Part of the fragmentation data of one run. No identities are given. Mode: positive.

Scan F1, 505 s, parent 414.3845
<pre>
Masse 159.117 Int. 45
Masse 161.131 Int. 16
Masse 173.130 Int. 25
Masse 177.129 Int. 16
Masse 199.150 Int. 23
Masse 255.209 Int. 18
Masse 301.136 Int. 18
Masse 395.366 Int. 100
Masse 396.372 Int. 30
Masse 414.385 Int. 33
</pre>

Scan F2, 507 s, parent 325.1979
<pre>
Masse 96.084 Int. 4
Masse 134.085 Int. 7
Masse 137.001 Int. 8
Masse 152.988 Int. 5
Masse 173.136 Int. 6
Masse 205.196 Int. 4
Masse 227.155 Int. 4
Masse 267.172 Int. 4
Masse 323.184 Int. 6
Masse 325.198 Int. 100
</pre>

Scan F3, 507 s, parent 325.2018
<pre>
Masse 95.084 Int. 6
Masse 154.008 Int. 4
Masse 227.179 Int. 10
Masse 253.185 Int. 11
Masse 269.140 Int. 10
Masse 305.141 Int. 15
Masse 309.090 Int. 17
Masse 325.200 Int. 100
</pre>

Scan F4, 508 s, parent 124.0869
<pre>
Masse 124.030 Int. 11
Masse 124.086 Int. 100
Masse 124.191 Int. 6
</pre>

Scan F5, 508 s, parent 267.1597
<pre>
Masse 214.091 Int. 13
Masse 267.161 Int. 100
</pre>

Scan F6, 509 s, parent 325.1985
<pre>
Masse 119.072 Int. 4
Masse 157.128 Int. 5
Masse 169.041 Int. 4
Masse 185.147 Int. 4
Masse 219.097 Int. 3
Masse 254.187 Int. 4
Masse 255.169 Int. 4
Masse 267.113 Int. 4
Masse 307.259 Int. 3
Masse 325.197 Int. 100
</pre>

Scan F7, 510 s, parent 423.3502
<pre>
Masse 82.987 Int. 57
Masse 109.102 Int. 100
Masse 167.131 Int. 49
Masse 191.169 Int. 60
Masse 219.172 Int. 53
Masse 241.251 Int. 49
Masse 257.205 Int. 63
Masse 268.252 Int. 46
Masse 327.276 Int. 66
Masse 421.332 Int. 68
</pre>

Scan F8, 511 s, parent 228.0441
<pre>
Masse 95.045 Int. 25
Masse 127.115 Int. 16
Masse 128.110 Int. 19
Masse 129.086 Int. 25
Masse 175.150 Int. 19
Masse 182.123 Int. 17
Masse 228.046 Int. 100
</pre>

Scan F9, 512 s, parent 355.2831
<pre>
Masse 109.098 Int. 18
Masse 121.095 Int. 16
Masse 222.052 Int. 22
Masse 251.900 Int. 15
Masse 321.208 Int. 19
Masse 336.233 Int. 8
Masse 338.322 Int. 5
Masse 353.270 Int. 19
Masse 355.278 Int. 100
</pre>

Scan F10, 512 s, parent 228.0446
<pre>
Masse 121.069 Int. 16
Masse 127.108 Int. 14
Masse 151.076 Int. 12
Masse 151.115 Int. 9
Masse 181.110 Int. 7
Masse 209.105 Int. 23
Masse 210.108 Int. 13
Masse 228.047 Int. 100
</pre>

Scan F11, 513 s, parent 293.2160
<pre>
Masse 99.047 Int. 60
Masse 100.080 Int. 76
Masse 133.095 Int. 98
Masse 223.121 Int. 100
Masse 237.170 Int. 50
Masse 265.976 Int. 52
Masse 275.204 Int. 64
Masse 277.213 Int. 67
</pre>

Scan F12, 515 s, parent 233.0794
<pre>
Masse 149.070 Int. 100
</pre>

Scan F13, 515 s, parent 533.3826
<pre>
Masse 179.176 Int. 6
Masse 200.174 Int. 5
Masse 218.133 Int. 7
Masse 249.112 Int. 5
Masse 263.218 Int. 6
Masse 264.081 Int. 6
Masse 415.806 Int. 5
Masse 531.347 Int. 6
Masse 531.394 Int. 8
Masse 533.382 Int. 100
</pre>

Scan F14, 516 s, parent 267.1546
<pre>
Masse 249.140 Int. 7
Masse 267.159 Int. 100
</pre>

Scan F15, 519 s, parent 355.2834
<pre>
Masse 139.049 Int. 10
Masse 215.241 Int. 7
Masse 239.134 Int. 13
Masse 339.229 Int. 14
Masse 352.961 Int. 5
Masse 353.142 Int. 13
Masse 353.244 Int. 9
Masse 355.282 Int. 100
</pre>

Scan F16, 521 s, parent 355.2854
<pre>
Masse 95.086 Int. 44
Masse 111.115 Int. 86
Masse 122.075 Int. 56
Masse 125.129 Int. 58
Masse 197.146 Int. 57
Masse 229.202 Int. 55
Masse 284.293 Int. 48
Masse 353.286 Int. 100
Masse 353.342 Int. 57
</pre>

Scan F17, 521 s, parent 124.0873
<pre>
Masse 121.904 Int. 3
Masse 124.086 Int. 100
</pre>

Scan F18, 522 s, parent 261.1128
<pre>
Masse 183.137 Int. 82
Masse 209.158 Int. 94
Masse 225.145 Int. 100
</pre>

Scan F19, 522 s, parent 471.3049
<pre>
Masse 109.098 Int. 19
Masse 159.114 Int. 15
Masse 197.161 Int. 25
Masse 217.154 Int. 15
Masse 243.185 Int. 21
Masse 295.296 Int. 18
Masse 339.267 Int. 17
Masse 452.389 Int. 21
Masse 469.365 Int. 29
Masse 471.307 Int. 100
</pre>

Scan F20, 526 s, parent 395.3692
<pre>
Masse 109.032 Int. 34
Masse 127.047 Int. 56
Masse 139.116 Int. 100
Masse 140.066 Int. 40
Masse 159.120 Int. 57
Masse 177.166 Int. 34
Masse 185.128 Int. 48
Masse 255.722 Int. 33
Masse 377.322 Int. 32
Masse 393.330 Int. 87
</pre>

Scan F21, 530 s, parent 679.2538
<pre>
Masse 337.098 Int. 51
Masse 338.110 Int. 19
Masse 365.076 Int. 25
Masse 365.139 Int. 100
Masse 366.141 Int. 15
Masse 551.305 Int. 22
Masse 663.460 Int. 22
Masse 676.460 Int. 22
Masse 677.444 Int. 24
Masse 677.488 Int. 20
</pre>

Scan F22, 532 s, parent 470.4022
<pre>
Masse 81.069 Int. 10
Masse 91.057 Int. 13
Masse 97.098 Int. 11
Masse 213.115 Int. 10
Masse 217.136 Int. 12
Masse 229.164 Int. 11
Masse 247.238 Int. 10
Masse 411.361 Int. 24
Masse 429.377 Int. 100
Masse 430.377 Int. 52
</pre>

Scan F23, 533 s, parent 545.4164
<pre>
Masse 177.159 Int. 8
Masse 239.126 Int. 7
Masse 255.230 Int. 12
Masse 261.117 Int. 29
Masse 261.146 Int. 67
Masse 262.159 Int. 8
Masse 288.120 Int. 10
Masse 431.311 Int. 8
Masse 509.402 Int. 7
Masse 545.417 Int. 100
</pre>

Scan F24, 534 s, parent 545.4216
<pre>
Masse 109.082 Int. 19
Masse 255.235 Int. 20
Masse 261.142 Int. 100
Masse 292.138 Int. 23
Masse 309.159 Int. 19
Masse 387.265 Int. 19
Masse 448.254 Int. 17
Masse 524.447 Int. 19
Masse 543.386 Int. 17
Masse 543.429 Int. 17
</pre>

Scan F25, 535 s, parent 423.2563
<pre>
Masse 180.984 Int. 77
Masse 181.002 Int. 64
Masse 191.176 Int. 33
Masse 193.187 Int. 32
Masse 199.005 Int. 46
Masse 237.043 Int. 100
Masse 284.316 Int. 42
Masse 311.263 Int. 34
Masse 367.185 Int. 34
Masse 421.190 Int. 37
</pre>

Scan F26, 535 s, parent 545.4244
<pre>
Masse 99.082 Int. 17
Masse 179.102 Int. 16
Masse 261.110 Int. 15
Masse 261.140 Int. 46
Masse 262.155 Int. 15
Masse 289.178 Int. 14
Masse 337.039 Int. 14
Masse 338.108 Int. 17
Masse 543.525 Int. 15
Masse 545.417 Int. 100
</pre>

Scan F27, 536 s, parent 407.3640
<pre>
Masse 95.083 Int. 19
Masse 109.099 Int. 31
Masse 177.166 Int. 16
Masse 203.190 Int. 27
Masse 217.163 Int. 23
Masse 217.204 Int. 18
Masse 238.174 Int. 17
Masse 269.234 Int. 28
Masse 391.347 Int. 18
Masse 407.368 Int. 100
</pre>

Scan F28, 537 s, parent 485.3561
<pre>
Masse 183.139 Int. 14
Masse 201.087 Int. 13
Masse 202.081 Int. 14
Masse 203.171 Int. 15
Masse 209.180 Int. 17
Masse 242.115 Int. 17
Masse 311.224 Int. 24
Masse 320.283 Int. 19
Masse 482.401 Int. 15
Masse 485.356 Int. 100
</pre>

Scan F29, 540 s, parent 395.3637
<pre>
Masse 147.122 Int. 27
Masse 151.104 Int. 19
Masse 213.174 Int. 19
Masse 242.201 Int. 14
Masse 255.214 Int. 19
Masse 377.309 Int. 14
Masse 378.340 Int. 20
Masse 393.305 Int. 23
Masse 393.330 Int. 24
Masse 395.366 Int. 100
</pre>

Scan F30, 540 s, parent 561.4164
<pre>
Masse 262.199 Int. 21
Masse 275.098 Int. 19
Masse 277.211 Int. 22
Masse 278.219 Int. 28
Masse 283.272 Int. 19
Masse 350.233 Int. 19
Masse 362.263 Int. 19
Masse 522.365 Int. 22
Masse 559.398 Int. 18
Masse 561.416 Int. 100
</pre>

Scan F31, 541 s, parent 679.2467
<pre>
Masse 173.070 Int. 8
Masse 337.107 Int. 46
Masse 338.115 Int. 13
Masse 365.079 Int. 10
Masse 365.138 Int. 100
Masse 366.133 Int. 24
Masse 664.480 Int. 8
Masse 676.577 Int. 8
Masse 677.451 Int. 11
Masse 677.488 Int. 8
</pre>

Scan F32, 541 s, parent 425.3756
<pre>
Masse 121.096 Int. 18
Masse 134.988 Int. 21
Masse 180.990 Int. 100
Masse 217.195 Int. 27
Masse 231.128 Int. 30
Masse 238.049 Int. 27
Masse 311.120 Int. 32
Masse 407.359 Int. 21
Masse 409.352 Int. 67
Masse 410.348 Int. 18
</pre>

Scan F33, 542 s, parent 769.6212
<pre>
Masse 221.116 Int. 5
Masse 255.151 Int. 5
Masse 283.263 Int. 7
Masse 284.267 Int. 14
Masse 309.283 Int. 6
Masse 313.241 Int. 4
Masse 411.368 Int. 5
Masse 749.557 Int. 4
Masse 767.618 Int. 5
Masse 769.615 Int. 100
</pre>

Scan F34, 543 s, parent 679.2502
<pre>
Masse 133.090 Int. 10
Masse 155.075 Int. 11
Masse 240.087 Int. 11
Masse 262.248 Int. 9
Masse 337.109 Int. 69
Masse 338.107 Int. 16
Masse 365.137 Int. 100
Masse 366.145 Int. 34
Masse 391.195 Int. 10
Masse 677.503 Int. 16
</pre>

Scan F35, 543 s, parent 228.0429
<pre>
Masse 109.104 Int. 26
Masse 110.871 Int. 32
Masse 121.075 Int. 25
Masse 127.108 Int. 34
Masse 128.111 Int. 33
Masse 133.078 Int. 32
Masse 167.136 Int. 33
Masse 194.031 Int. 26
Masse 209.156 Int. 100
Masse 211.168 Int. 29
</pre>

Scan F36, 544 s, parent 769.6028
<pre>
Masse 177.112 Int. 6
Masse 260.238 Int. 10
Masse 283.264 Int. 11
Masse 284.256 Int. 7
Masse 337.105 Int. 6
Masse 411.378 Int. 7
Masse 514.255 Int. 6
Masse 766.500 Int. 6
Masse 767.598 Int. 10
Masse 769.612 Int. 100
</pre>

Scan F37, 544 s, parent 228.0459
<pre>
Masse 105.033 Int. 8
Masse 113.023 Int. 7
Masse 127.014 Int. 13
Masse 127.107 Int. 7
Masse 149.143 Int. 8
Masse 151.112 Int. 13
Masse 191.133 Int. 7
Masse 209.159 Int. 17
Masse 210.202 Int. 8
Masse 228.044 Int. 100
</pre>

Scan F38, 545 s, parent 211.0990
<pre>
Masse 91.054 Int. 25
Masse 105.011 Int. 20
Masse 149.060 Int. 100
Masse 150.054 Int. 18
Masse 150.073 Int. 27
Masse 177.140 Int. 24
Masse 193.163 Int. 18
</pre>

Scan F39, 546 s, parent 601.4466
<pre>
Masse 317.175 Int. 35
Masse 318.180 Int. 8
Masse 319.185 Int. 10
Masse 365.130 Int. 7
Masse 397.345 Int. 6
Masse 411.278 Int. 11
Masse 411.365 Int. 100
Masse 412.371 Int. 27
Masse 413.362 Int. 6
Masse 599.443 Int. 6
</pre>

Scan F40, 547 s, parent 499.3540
<pre>
Masse 87.046 Int. 71
Masse 127.068 Int. 52
Masse 163.084 Int. 65
Masse 215.102 Int. 43
Masse 219.139 Int. 46
Masse 244.111 Int. 38
Masse 255.224 Int. 72
Masse 365.137 Int. 49
Masse 497.278 Int. 42
Masse 497.393 Int. 100
</pre>

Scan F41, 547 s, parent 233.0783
<pre>
Masse 233.027 Int. 14
Masse 233.082 Int. 100
</pre>

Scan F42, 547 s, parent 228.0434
<pre>
Masse 88.076 Int. 13
Masse 107.853 Int. 3
Masse 109.105 Int. 8
Masse 120.093 Int. 9
Masse 153.085 Int. 14
Masse 190.015 Int. 9
Masse 191.145 Int. 27
Masse 209.155 Int. 11
Masse 228.042 Int. 100
</pre>

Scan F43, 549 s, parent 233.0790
<pre>
Masse 232.991 Int. 15
Masse 233.081 Int. 100
Masse 233.225 Int. 11
</pre>

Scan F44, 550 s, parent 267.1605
<pre>
Masse 109.061 Int. 88
Masse 170.069 Int. 67
Masse 185.139 Int. 100
Masse 233.182 Int. 37
Masse 248.162 Int. 75
</pre>

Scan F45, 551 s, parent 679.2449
<pre>
Masse 283.259 Int. 26
Masse 284.268 Int. 10
Masse 337.066 Int. 9
Masse 337.104 Int. 34
Masse 365.139 Int. 100
Masse 366.114 Int. 13
Masse 366.149 Int. 17
Masse 411.358 Int. 13
Masse 676.581 Int. 8
Masse 677.489 Int. 14
</pre>

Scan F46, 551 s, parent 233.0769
<pre>
Masse 232.101 Int. 13
Masse 233.004 Int. 18
Masse 233.074 Int. 100
Masse 233.130 Int. 5
Masse 233.170 Int. 18
</pre>

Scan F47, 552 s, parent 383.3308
<pre>
Masse 93.047 Int. 16
Masse 95.088 Int. 15
Masse 97.102 Int. 16
Masse 157.089 Int. 14
Masse 159.107 Int. 15
Masse 163.103 Int. 19
Masse 247.230 Int. 31
Masse 381.308 Int. 16
Masse 381.347 Int. 20
Masse 383.333 Int. 100
</pre>

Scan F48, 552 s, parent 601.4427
<pre>
Masse 279.190 Int. 18
Masse 283.249 Int. 15
Masse 317.176 Int. 56
Masse 319.181 Int. 77
Masse 365.141 Int. 27
Masse 411.296 Int. 22
Masse 411.355 Int. 100
Masse 412.367 Int. 42
Masse 413.297 Int. 16
Masse 601.447 Int. 74
</pre>

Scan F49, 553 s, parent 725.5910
<pre>
Masse 175.136 Int. 5
Masse 262.258 Int. 7
Masse 284.271 Int. 3
Masse 447.283 Int. 3
Masse 563.371 Int. 3
Masse 679.486 Int. 3
Masse 722.607 Int. 3
Masse 723.512 Int. 8
Masse 723.581 Int. 15
Masse 725.585 Int. 100
</pre>

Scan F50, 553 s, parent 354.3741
<pre>
Masse 133.092 Int. 45
Masse 191.174 Int. 69
Masse 223.093 Int. 88
Masse 287.292 Int. 86
Masse 337.179 Int. 69
Masse 352.188 Int. 100
</pre>

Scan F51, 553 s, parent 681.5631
<pre>
Masse 337.024 Int. 11
Masse 337.071 Int. 29
Masse 337.102 Int. 55
Masse 338.091 Int. 12
Masse 365.035 Int. 11
Masse 365.073 Int. 23
Masse 365.137 Int. 100
Masse 366.136 Int. 25
Masse 679.514 Int. 23
Masse 679.569 Int. 13
</pre>

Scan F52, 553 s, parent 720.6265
<pre>
Masse 117.096 Int. 12
Masse 175.137 Int. 9
Masse 283.263 Int. 100
Masse 284.238 Int. 10
Masse 284.268 Int. 12
Masse 307.248 Int. 13
Masse 397.304 Int. 8
Masse 505.346 Int. 13
Masse 621.423 Int. 10
Masse 720.629 Int. 42
</pre>

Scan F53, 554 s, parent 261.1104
<pre>
Masse 189.102 Int. 4
Masse 261.110 Int. 100
</pre>

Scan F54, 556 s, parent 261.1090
<pre>
Masse 155.071 Int. 4
Masse 171.210 Int. 7
Masse 207.141 Int. 3
Masse 225.159 Int. 4
Masse 227.107 Int. 4
Masse 227.167 Int. 8
Masse 240.038 Int. 4
Masse 244.132 Int. 3
Masse 261.113 Int. 100
</pre>

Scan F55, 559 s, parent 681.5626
<pre>
Masse 119.084 Int. 7
Masse 267.159 Int. 7
Masse 337.104 Int. 31
Masse 338.105 Int. 9
Masse 365.136 Int. 70
Masse 366.122 Int. 8
Masse 366.149 Int. 9
Masse 679.497 Int. 12
Masse 679.550 Int. 41
Masse 681.565 Int. 100
</pre>

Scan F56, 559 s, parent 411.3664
<pre>
Masse 159.077 Int. 15
Masse 203.157 Int. 16
Masse 203.183 Int. 21
Masse 215.165 Int. 15
Masse 255.205 Int. 17
Masse 261.257 Int. 20
Masse 394.351 Int. 17
Masse 395.358 Int. 23
Masse 409.350 Int. 57
Masse 411.363 Int. 100
</pre>

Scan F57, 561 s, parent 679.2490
<pre>
Masse 283.261 Int. 100
Masse 284.261 Int. 20
Masse 337.101 Int. 50
Masse 365.132 Int. 91
Masse 366.140 Int. 24
Masse 676.489 Int. 11
Masse 676.610 Int. 51
Masse 677.543 Int. 29
Masse 677.578 Int. 22
Masse 677.620 Int. 24
</pre>

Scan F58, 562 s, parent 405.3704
<pre>
Masse 153.085 Int. 20
Masse 161.133 Int. 11
Masse 169.168 Int. 15
Masse 195.118 Int. 15
Masse 209.161 Int. 13
Masse 239.181 Int. 11
Masse 241.186 Int. 12
Masse 279.208 Int. 14
Masse 403.256 Int. 21
Masse 405.374 Int. 100
</pre>

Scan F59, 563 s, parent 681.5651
<pre>
Masse 307.261 Int. 8
Masse 337.097 Int. 36
Masse 338.103 Int. 9
Masse 365.139 Int. 49
Masse 366.138 Int. 14
Masse 678.516 Int. 5
Masse 678.597 Int. 12
Masse 679.467 Int. 9
Masse 679.553 Int. 29
Masse 681.563 Int. 100
</pre>

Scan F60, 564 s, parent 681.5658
<pre>
Masse 284.262 Int. 5
Masse 337.089 Int. 12
Masse 337.108 Int. 12
Masse 338.111 Int. 5
Masse 365.133 Int. 41
Masse 366.140 Int. 15
Masse 368.136 Int. 5
Masse 678.589 Int. 5
Masse 679.534 Int. 14
Masse 681.566 Int. 100
</pre>

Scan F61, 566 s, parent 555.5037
<pre>
Masse 111.122 Int. 16
Masse 179.151 Int. 16
Masse 263.232 Int. 23
Masse 281.247 Int. 61
Masse 282.254 Int. 16
Masse 299.263 Int. 100
Masse 300.257 Int. 31
Masse 537.483 Int. 25
Masse 538.496 Int. 18
Masse 539.487 Int. 14
</pre>

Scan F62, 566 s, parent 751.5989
<pre>
Masse 95.045 Int. 4
Masse 227.199 Int. 12
Masse 283.256 Int. 7
Masse 309.282 Int. 9
Masse 310.281 Int. 5
Masse 311.295 Int. 5
Masse 411.367 Int. 5
Masse 747.660 Int. 4
Masse 748.642 Int. 6
Masse 751.606 Int. 100
</pre>

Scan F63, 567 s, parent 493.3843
<pre>
Masse 120.081 Int. 6
Masse 175.123 Int. 8
Masse 207.142 Int. 7
Masse 295.294 Int. 11
Masse 381.140 Int. 5
Masse 381.248 Int. 18
Masse 382.268 Int. 7
Masse 452.668 Int. 6
Masse 491.440 Int. 8
Masse 493.386 Int. 100
</pre>

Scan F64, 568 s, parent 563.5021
<pre>
Masse 153.127 Int. 9
Masse 175.151 Int. 9
Masse 223.106 Int. 11
Masse 281.280 Int. 11
Masse 310.327 Int. 9
Masse 315.215 Int. 11
Masse 379.255 Int. 16
Masse 561.404 Int. 11
Masse 561.465 Int. 10
Masse 563.502 Int. 100
</pre>

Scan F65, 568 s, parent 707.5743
<pre>
Masse 227.178 Int. 19
Masse 227.201 Int. 32
Masse 228.204 Int. 17
Masse 283.269 Int. 19
Masse 310.274 Int. 13
Masse 365.136 Int. 56
Masse 366.149 Int. 12
Masse 704.642 Int. 12
Masse 705.561 Int. 10
Masse 707.575 Int. 100
</pre>

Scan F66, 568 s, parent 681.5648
<pre>
Masse 283.275 Int. 4
Masse 337.081 Int. 7
Masse 337.110 Int. 14
Masse 338.112 Int. 7
Masse 365.134 Int. 29
Masse 366.138 Int. 10
Masse 678.540 Int. 4
Masse 679.492 Int. 4
Masse 679.554 Int. 7
Masse 681.562 Int. 100
</pre>

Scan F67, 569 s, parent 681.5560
<pre>
Masse 309.279 Int. 4
Masse 337.109 Int. 16
Masse 365.089 Int. 5
Masse 365.141 Int. 23
Masse 366.137 Int. 12
Masse 401.230 Int. 4
Masse 678.574 Int. 5
Masse 678.624 Int. 5
Masse 679.551 Int. 8
Masse 681.561 Int. 100
</pre>

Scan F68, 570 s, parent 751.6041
<pre>
Masse 151.099 Int. 4
Masse 227.196 Int. 7
Masse 228.201 Int. 4
Masse 295.212 Int. 3
Masse 309.269 Int. 8
Masse 310.276 Int. 9
Masse 748.596 Int. 3
Masse 748.652 Int. 5
Masse 749.466 Int. 4
Masse 751.600 Int. 100
</pre>

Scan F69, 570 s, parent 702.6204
<pre>
Masse 117.098 Int. 10
Masse 169.098 Int. 11
Masse 175.128 Int. 12
Masse 218.986 Int. 9
Masse 283.260 Int. 40
Masse 309.278 Int. 100
Masse 310.236 Int. 13
Masse 310.282 Int. 25
Masse 324.282 Int. 10
Masse 702.629 Int. 41
</pre>

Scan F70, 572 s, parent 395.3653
<pre>
Masse 109.104 Int. 38
Masse 119.073 Int. 24
Masse 133.103 Int. 31
Masse 147.113 Int. 21
Masse 189.163 Int. 39
Masse 207.214 Int. 21
Masse 337.110 Int. 66
Masse 377.176 Int. 21
Masse 377.332 Int. 50
Masse 395.362 Int. 100
</pre>

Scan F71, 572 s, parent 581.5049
<pre>
Masse 105.068 Int. 40
Masse 161.119 Int. 34
Masse 183.110 Int. 39
Masse 245.231 Int. 38
Masse 263.212 Int. 37
Masse 263.234 Int. 39
Masse 267.154 Int. 41
Masse 281.249 Int. 87
Masse 299.260 Int. 100
Masse 563.509 Int. 46
</pre>

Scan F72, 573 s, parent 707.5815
<pre>
Masse 176.138 Int. 4
Masse 227.200 Int. 10
Masse 283.235 Int. 4
Masse 310.258 Int. 4
Masse 310.289 Int. 9
Masse 365.134 Int. 34
Masse 366.098 Int. 5
Masse 366.134 Int. 4
Masse 705.529 Int. 6
Masse 707.576 Int. 100
</pre>

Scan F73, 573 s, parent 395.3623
<pre>
Masse 147.111 Int. 66
Masse 149.035 Int. 81
Masse 159.103 Int. 82
Masse 174.138 Int. 79
Masse 195.118 Int. 75
Masse 219.209 Int. 60
Masse 248.243 Int. 75
Masse 251.167 Int. 69
Masse 289.281 Int. 100
Masse 377.306 Int. 64
</pre>

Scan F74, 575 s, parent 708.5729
<pre>
Masse 99.067 Int. 9
Masse 117.094 Int. 9
Masse 175.121 Int. 11
Masse 227.203 Int. 16
Masse 255.213 Int. 8
Masse 315.218 Int. 8
Masse 365.111 Int. 34
Masse 365.140 Int. 72
Masse 366.134 Int. 8
Masse 708.565 Int. 100
</pre>

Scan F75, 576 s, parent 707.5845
<pre>
Masse 227.195 Int. 5
Masse 269.250 Int. 4
Masse 309.284 Int. 6
Masse 310.278 Int. 7
Masse 311.287 Int. 4
Masse 365.145 Int. 28
Masse 551.277 Int. 3
Masse 704.625 Int. 7
Masse 705.612 Int. 4
Masse 707.577 Int. 100
</pre>

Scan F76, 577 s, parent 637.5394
<pre>
Masse 98.108 Int. 5
Masse 251.242 Int. 6
Masse 253.255 Int. 6
Masse 273.930 Int. 5
Masse 326.213 Int. 5
Masse 617.567 Int. 7
Masse 618.581 Int. 5
Masse 634.512 Int. 6
Masse 635.473 Int. 6
Masse 637.536 Int. 100
</pre>

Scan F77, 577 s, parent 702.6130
<pre>
Masse 133.075 Int. 5
Masse 283.258 Int. 12
Masse 309.280 Int. 100
Masse 310.250 Int. 7
Masse 310.287 Int. 10
Masse 419.365 Int. 5
</pre>

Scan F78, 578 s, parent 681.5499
<pre>
Masse 227.192 Int. 10
Masse 337.055 Int. 12
Masse 337.102 Int. 77
Masse 338.108 Int. 18
Masse 361.237 Int. 18
Masse 365.130 Int. 100
Masse 366.142 Int. 25
Masse 379.256 Int. 12
Masse 678.589 Int. 11
Masse 679.555 Int. 11
</pre>

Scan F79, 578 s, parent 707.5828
<pre>
Masse 191.086 Int. 5
Masse 260.243 Int. 4
Masse 309.281 Int. 5
Masse 310.284 Int. 16
Masse 311.256 Int. 4
Masse 365.051 Int. 5
Masse 365.128 Int. 18
Masse 704.602 Int. 6
Masse 704.652 Int. 6
Masse 707.581 Int. 100
</pre>

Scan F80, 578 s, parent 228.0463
<pre>
Masse 95.081 Int. 40
Masse 105.065 Int. 72
Masse 109.101 Int. 69
Masse 133.107 Int. 100
Masse 193.160 Int. 42
Masse 209.144 Int. 63
</pre>

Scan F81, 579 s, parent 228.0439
<pre>
Masse 125.094 Int. 28
Masse 127.121 Int. 18
Masse 149.144 Int. 7
Masse 184.172 Int. 25
Masse 209.153 Int. 20
Masse 228.044 Int. 100
</pre>

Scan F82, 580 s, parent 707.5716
<pre>
Masse 109.053 Int. 4
Masse 309.296 Int. 4
Masse 311.280 Int. 3
Masse 365.097 Int. 7
Masse 365.134 Int. 25
Masse 366.149 Int. 7
Masse 412.361 Int. 4
Masse 704.633 Int. 4
Masse 705.621 Int. 4
Masse 707.579 Int. 100
</pre>

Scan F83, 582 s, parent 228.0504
<pre>
Masse 105.071 Int. 54
Masse 127.113 Int. 100
Masse 173.126 Int. 59
Masse 191.149 Int. 79
Masse 209.162 Int. 85
Masse 211.098 Int. 51
</pre>

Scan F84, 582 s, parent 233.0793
<pre>
Masse 204.100 Int. 6
Masse 233.081 Int. 100
</pre>

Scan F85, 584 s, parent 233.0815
<pre>
Masse 232.095 Int. 11
Masse 232.993 Int. 12
Masse 233.083 Int. 100
Masse 233.119 Int. 14
</pre>

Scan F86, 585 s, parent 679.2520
<pre>
Masse 239.140 Int. 12
Masse 283.268 Int. 98
Masse 284.266 Int. 15
Masse 337.104 Int. 46
Masse 338.111 Int. 14
Masse 365.134 Int. 100
Masse 366.137 Int. 22
Masse 676.571 Int. 22
Masse 676.607 Int. 16
Masse 677.591 Int. 17
</pre>

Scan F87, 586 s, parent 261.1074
<pre>
Masse 261.066 Int. 20
Masse 261.110 Int. 100
Masse 261.198 Int. 9
Masse 261.304 Int. 2
</pre>

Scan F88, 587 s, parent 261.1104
<pre>
Masse 217.124 Int. 58
Masse 227.167 Int. 100
</pre>

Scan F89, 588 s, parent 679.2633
<pre>
Masse 283.218 Int. 11
Masse 283.261 Int. 56
Masse 284.261 Int. 13
Masse 337.047 Int. 7
Masse 337.098 Int. 44
Masse 339.108 Int. 11
Masse 365.138 Int. 100
Masse 366.139 Int. 19
Masse 676.545 Int. 7
Masse 676.598 Int. 8
</pre>

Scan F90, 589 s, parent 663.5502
<pre>
Masse 100.088 Int. 4
Masse 117.086 Int. 3
Masse 145.124 Int. 3
Masse 191.096 Int. 4
Masse 283.267 Int. 4
Masse 311.286 Int. 3
Masse 365.124 Int. 3
Masse 427.353 Int. 4
Masse 651.041 Int. 3
Masse 663.553 Int. 100
</pre>

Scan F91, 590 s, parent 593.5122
<pre>
Masse 117.087 Int. 7
Masse 208.064 Int. 8
Masse 227.208 Int. 9
Masse 255.220 Int. 8
Masse 256.207 Int. 9
Masse 335.292 Int. 8
Masse 337.102 Int. 9
Masse 366.141 Int. 7
Masse 455.296 Int. 7
Masse 593.511 Int. 100
</pre>

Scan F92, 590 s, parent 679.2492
<pre>
Masse 200.082 Int. 6
Masse 283.254 Int. 12
Masse 337.107 Int. 51
Masse 338.111 Int. 11
Masse 339.097 Int. 6
Masse 365.135 Int. 100
Masse 366.140 Int. 30
Masse 423.342 Int. 9
Masse 676.556 Int. 9
Masse 677.502 Int. 7
</pre>

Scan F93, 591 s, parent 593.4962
<pre>
Masse 92.030 Int. 94
Masse 163.067 Int. 99
Masse 239.146 Int. 70
Masse 251.174 Int. 61
Masse 255.225 Int. 84
Masse 278.176 Int. 90
Masse 311.230 Int. 81
Masse 366.115 Int. 93
Masse 437.315 Int. 100
Masse 539.479 Int. 64
</pre>

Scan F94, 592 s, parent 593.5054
<pre>
Masse 211.103 Int. 5
Masse 251.123 Int. 7
Masse 255.234 Int. 5
Masse 262.098 Int. 5
Masse 266.176 Int. 5
Masse 365.091 Int. 5
Masse 423.189 Int. 5
Masse 527.724 Int. 5
Masse 591.472 Int. 6
Masse 593.506 Int. 100
</pre>

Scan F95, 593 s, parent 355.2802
<pre>
Masse 175.115 Int. 10
Masse 239.156 Int. 10
Masse 276.081 Int. 7
Masse 287.161 Int. 7
Masse 353.295 Int. 7
Masse 355.284 Int. 100
</pre>

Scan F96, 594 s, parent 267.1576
<pre>
Masse 249.149 Int. 100
</pre>

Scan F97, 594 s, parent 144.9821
<pre>
Masse 98.099 Int. 35
Masse 121.943 Int. 15
Masse 121.963 Int. 100
Masse 122.975 Int. 9
Masse 131.946 Int. 10
Masse 144.980 Int. 89
</pre>

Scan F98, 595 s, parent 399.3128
<pre>
Masse 161.133 Int. 42
Masse 233.067 Int. 16
Masse 233.832 Int. 22
Masse 291.312 Int. 57
Masse 299.178 Int. 21
Masse 337.103 Int. 35
Masse 397.293 Int. 100
</pre>

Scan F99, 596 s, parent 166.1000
<pre>
Masse 84.937 Int. 7
Masse 124.084 Int. 12
Masse 125.097 Int. 17
Masse 148.089 Int. 8
Masse 166.103 Int. 100
</pre>

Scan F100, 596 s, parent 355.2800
<pre>
Masse 173.186 Int. 5
Masse 177.120 Int. 18
Masse 219.899 Int. 12
Masse 230.151 Int. 9
Masse 271.059 Int. 12
Masse 312.094 Int. 18
Masse 336.264 Int. 10
Masse 353.177 Int. 6
Masse 353.212 Int. 19
Masse 355.279 Int. 100
</pre>

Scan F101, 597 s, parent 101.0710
<pre>
Masse 100.115 Int. 11
Masse 101.073 Int. 100
</pre>

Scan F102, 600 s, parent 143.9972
<pre>
Masse 74.937 Int. 33
Masse 84.953 Int. 33
Masse 105.036 Int. 27
Masse 116.974 Int. 32
Masse 117.982 Int. 52
Masse 121.966 Int. 100
Masse 122.024 Int. 30
Masse 131.967 Int. 28
Masse 132.967 Int. 65
Masse 133.971 Int. 37
</pre>

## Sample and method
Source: Homo sapiens
Instrument: maXis
Treatment: decomposition of donor body outdoors
Extract: 80% methanol
Clinical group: deceased
Material: skin swab
Method: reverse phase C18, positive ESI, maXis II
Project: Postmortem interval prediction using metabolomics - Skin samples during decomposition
